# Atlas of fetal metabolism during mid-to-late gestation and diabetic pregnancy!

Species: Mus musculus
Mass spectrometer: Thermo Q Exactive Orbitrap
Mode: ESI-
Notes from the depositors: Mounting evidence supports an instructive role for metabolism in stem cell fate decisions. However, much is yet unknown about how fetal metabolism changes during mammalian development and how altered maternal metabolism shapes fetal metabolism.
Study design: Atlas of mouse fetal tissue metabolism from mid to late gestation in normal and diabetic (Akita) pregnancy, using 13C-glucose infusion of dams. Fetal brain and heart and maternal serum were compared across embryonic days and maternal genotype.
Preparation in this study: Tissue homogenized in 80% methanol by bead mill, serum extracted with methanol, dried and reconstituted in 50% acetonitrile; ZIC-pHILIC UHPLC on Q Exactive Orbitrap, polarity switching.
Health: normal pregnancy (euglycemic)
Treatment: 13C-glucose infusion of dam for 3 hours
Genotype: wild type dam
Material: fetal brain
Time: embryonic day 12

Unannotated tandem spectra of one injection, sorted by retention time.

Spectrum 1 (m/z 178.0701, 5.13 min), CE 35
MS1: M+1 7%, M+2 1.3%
# Mass, relative abundance
60.9914, 100
116.0696, 5

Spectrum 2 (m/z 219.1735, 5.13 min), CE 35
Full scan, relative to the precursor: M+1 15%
# Mass, relative abundance
219.0897, 1
219.1388, 1
219.1737, 100
219.2189, 1
219.2463, 1
219.2689, 1

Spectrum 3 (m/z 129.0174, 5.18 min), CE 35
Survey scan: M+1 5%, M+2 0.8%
# Mass, relative abundance
55.0172, 5
57.0330, 42
58.9922, 29
67.0172, 100
68.9940, 25
83.0119, 6
85.0277, 19
99.0068, 3
129.0174, 8

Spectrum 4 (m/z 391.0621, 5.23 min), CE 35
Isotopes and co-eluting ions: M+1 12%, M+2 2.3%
# Mass, relative abundance
62.9624, 15
80.9728, 3
129.0174, 18
199.0357, 100

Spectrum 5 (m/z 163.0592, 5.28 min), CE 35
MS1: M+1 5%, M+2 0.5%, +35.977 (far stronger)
# Mass, relative abundance
57.0329, 3
59.0122, 8
71.0121, 35
73.0277, 9
83.0120, 14
85.0277, 14
89.0227, 7
96.9642, 4
101.0225, 100
113.0225, 34
131.0326, 7
163.0593, 55

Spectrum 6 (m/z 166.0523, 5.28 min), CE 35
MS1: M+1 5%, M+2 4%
# Mass, relative abundance
68.9939, 4
79.9555, 36
80.9633, 3
166.0523, 100

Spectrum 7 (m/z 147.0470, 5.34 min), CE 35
# Mass, relative abundance
57.0330, 37
58.9315, 7
59.0122, 50
67.0172, 27
68.9967, 7
71.0121, 100
72.9914, 16
74.0229, 30
75.0070, 59
80.1103, 6
83.0122, 8
84.0435, 8
85.0277, 51
87.0071, 50
89.0224, 15
99.0068, 12
100.0385, 10
101.0222, 11
103.0380, 8
128.1341, 7
129.0175, 41
147.0468, 13

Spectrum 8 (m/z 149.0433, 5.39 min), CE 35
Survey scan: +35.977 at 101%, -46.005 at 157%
# Mass, relative abundance
52.0020, 21
64.0288, 21
79.9558, 27
98.9523, 24
108.0119, 25
108.0186, 100
122.0459, 22
122.9193, 22
136.0146, 30

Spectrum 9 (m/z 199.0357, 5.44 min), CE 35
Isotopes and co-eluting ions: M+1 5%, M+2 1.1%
# Mass, relative abundance
62.9624, 100
80.9728, 28
128.9949, 5
199.0356, 94

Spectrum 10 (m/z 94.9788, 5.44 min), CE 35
# Mass, relative abundance
76.9682, 100
94.9787, 68

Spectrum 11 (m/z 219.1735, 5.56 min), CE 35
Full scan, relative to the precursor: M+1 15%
# Mass, relative abundance
219.0836, 1
219.1388, 1
219.1737, 100
219.2185, 1
219.2522, 1
219.2742, 1

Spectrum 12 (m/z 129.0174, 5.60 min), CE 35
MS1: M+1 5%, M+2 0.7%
# Mass, relative abundance
55.0173, 3
57.0330, 40
58.9922, 13
67.0172, 100
68.9940, 8
83.0120, 5
85.0277, 12
129.0174, 11

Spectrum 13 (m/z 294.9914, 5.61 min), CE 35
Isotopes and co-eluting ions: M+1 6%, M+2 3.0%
# Mass, relative abundance
83.0121, 18
85.0277, 3
87.9329, 3
111.0070, 82
111.9950, 3
120.9751, 51
125.0644, 3
129.0174, 22
138.9855, 87
144.9943, 12
155.0137, 100
170.9907, 5
188.9371, 5
188.9842, 47
189.0004, 8
204.9960, 4
214.9802, 4
232.9913, 44

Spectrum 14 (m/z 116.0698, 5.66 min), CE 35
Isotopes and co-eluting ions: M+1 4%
# Mass, relative abundance
59.0122, 1
60.9915, 2
73.0276, 1
116.0698, 100

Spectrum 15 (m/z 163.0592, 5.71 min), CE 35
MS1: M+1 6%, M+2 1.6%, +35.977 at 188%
# Mass, relative abundance
59.0121, 7
71.0121, 35
73.0276, 7
83.0120, 12
85.0277, 16
89.0226, 6
96.9642, 7
97.0275, 3
101.0225, 100
113.0226, 36
131.0332, 8
143.0329, 3
163.0593, 60

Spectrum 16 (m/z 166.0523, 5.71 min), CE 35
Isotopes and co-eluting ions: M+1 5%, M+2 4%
# Mass, relative abundance
68.9940, 4
79.9556, 37
80.9634, 3
166.0523, 100

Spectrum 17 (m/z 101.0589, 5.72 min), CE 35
# Mass, relative abundance
56.9942, 100
60.9914, 59
73.0277, 5
99.0411, 4
101.0589, 99

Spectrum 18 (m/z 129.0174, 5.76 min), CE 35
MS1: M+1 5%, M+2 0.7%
# Mass, relative abundance
59.0121, 3
70.0281, 23
72.0073, 7
87.0432, 7
88.0386, 100
102.0177, 20

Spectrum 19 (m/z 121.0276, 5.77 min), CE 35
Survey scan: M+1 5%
# Mass, relative abundance
65.8869, 4
93.0326, 12
94.9911, 11
121.0276, 100

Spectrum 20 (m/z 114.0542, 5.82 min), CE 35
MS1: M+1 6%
# Mass, relative abundance
66.0330, 2
71.0121, 1
86.0229, 1
114.0542, 100

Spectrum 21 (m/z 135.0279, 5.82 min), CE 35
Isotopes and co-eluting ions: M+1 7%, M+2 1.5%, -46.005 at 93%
# Mass, relative abundance
59.0122, 3
72.9913, 12
75.0070, 100
89.0226, 4
94.9789, 3
109.9401, 9
117.0175, 9
135.0279, 70

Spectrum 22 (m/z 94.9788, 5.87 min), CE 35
# Mass, relative abundance
76.9682, 100
94.9787, 66

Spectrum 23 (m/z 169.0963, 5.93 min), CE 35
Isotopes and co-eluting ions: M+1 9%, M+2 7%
# Mass, relative abundance
66.0334, 3
66.8974, 3
67.0169, 3
68.0124, 4
71.0121, 4
81.9513, 4
125.0952, 10
126.0027, 4
142.1217, 5
169.0962, 100

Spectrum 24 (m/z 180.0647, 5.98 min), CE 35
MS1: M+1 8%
# Mass, relative abundance
72.0073, 32
93.0328, 22
119.0483, 60
163.0380, 100
164.0413, 5
180.0645, 93

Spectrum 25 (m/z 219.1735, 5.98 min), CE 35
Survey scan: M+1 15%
# Mass, relative abundance
114.0539, 1
135.0278, 1
219.1736, 100

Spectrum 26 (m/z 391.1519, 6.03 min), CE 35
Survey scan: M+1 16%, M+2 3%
# Mass, relative abundance
163.0383, 11
166.0522, 24
180.0645, 100
196.0622, 7
202.0462, 4

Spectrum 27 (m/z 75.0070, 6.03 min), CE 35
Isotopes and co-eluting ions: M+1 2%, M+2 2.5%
# Mass, relative abundance
52.3972, 1
52.8383, 1
57.8833, 1
58.3993, 2
62.5857, 1
67.0801, 2
70.4198, 2
72.9914, 5
73.2187, 2
75.0070, 100

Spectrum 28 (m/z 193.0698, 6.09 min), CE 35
# Mass, relative abundance
51.0636, 41
75.0069, 77
76.0228, 56
78.9572, 94
94.9788, 57
130.9912, 62
176.9277, 100
176.9840, 67

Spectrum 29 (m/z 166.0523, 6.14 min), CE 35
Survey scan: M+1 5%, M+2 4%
# Mass, relative abundance
68.9940, 4
79.9555, 37
80.9633, 4
166.0523, 100

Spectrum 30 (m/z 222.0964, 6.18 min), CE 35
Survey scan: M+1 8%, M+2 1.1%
# Mass, relative abundance
57.0329, 10
59.0122, 10
59.9836, 10
60.9914, 100
71.0121, 11
73.0277, 38
83.0119, 4
87.0070, 5
101.0225, 32
130.0489, 11

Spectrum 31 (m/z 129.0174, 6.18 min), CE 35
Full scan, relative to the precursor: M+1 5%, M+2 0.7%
# Mass, relative abundance
57.0330, 35
58.9922, 65
67.0172, 100
68.9940, 55
71.0120, 5
83.0120, 7
85.0278, 32
111.0069, 4
129.0171, 10

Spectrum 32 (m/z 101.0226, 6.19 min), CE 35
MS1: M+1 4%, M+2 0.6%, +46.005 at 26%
# Mass, relative abundance
56.9942, 100
57.0329, 9
60.9914, 66
71.0121, 7
73.0277, 10
83.0121, 5
101.0227, 6

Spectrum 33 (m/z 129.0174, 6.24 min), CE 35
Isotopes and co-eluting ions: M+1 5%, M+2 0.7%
# Mass, relative abundance
50.8997, 8
59.0122, 9
70.0280, 29
72.9912, 23
85.0276, 11
87.0434, 31
88.0385, 52
90.9698, 10
114.0178, 100

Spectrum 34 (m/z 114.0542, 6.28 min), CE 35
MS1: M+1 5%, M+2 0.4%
# Mass, relative abundance
66.0332, 1
68.9941, 1
71.0121, 5
86.0228, 1
112.0385, 1
114.0542, 100

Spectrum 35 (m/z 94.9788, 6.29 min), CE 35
# Mass, relative abundance
76.9682, 100
94.9787, 66

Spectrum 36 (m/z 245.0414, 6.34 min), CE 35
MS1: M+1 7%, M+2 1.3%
# Mass, relative abundance
78.9572, 36
152.9939, 100
171.0043, 49
245.0413, 43

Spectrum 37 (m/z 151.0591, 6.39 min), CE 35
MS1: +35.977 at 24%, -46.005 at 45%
# Mass, relative abundance
50.3576, 58
55.7909, 60
56.3714, 70
74.0229, 84
78.9570, 74
80.7895, 70
82.7881, 65
102.2783, 79
120.6865, 71
125.0940, 100

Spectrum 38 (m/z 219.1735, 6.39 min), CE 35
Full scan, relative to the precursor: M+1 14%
# Mass, relative abundance
60.9914, 5
99.0430, 1
135.0280, 1
148.9987, 1
157.0100, 1
219.1736, 100

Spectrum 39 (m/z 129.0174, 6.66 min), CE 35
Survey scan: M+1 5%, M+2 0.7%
# Mass, relative abundance
57.0448, 16
70.0553, 13
74.0230, 100
87.0432, 72
87.0544, 84
88.0387, 20

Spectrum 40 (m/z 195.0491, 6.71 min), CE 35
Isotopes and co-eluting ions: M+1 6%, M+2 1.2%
# Mass, relative abundance
59.0122, 9
71.0121, 10
72.9913, 7
75.0070, 100
85.0277, 6
87.0070, 11
89.0226, 17
99.0070, 4
129.0173, 23
141.0171, 5
159.0279, 4
160.8401, 29
177.0385, 28
195.0491, 74
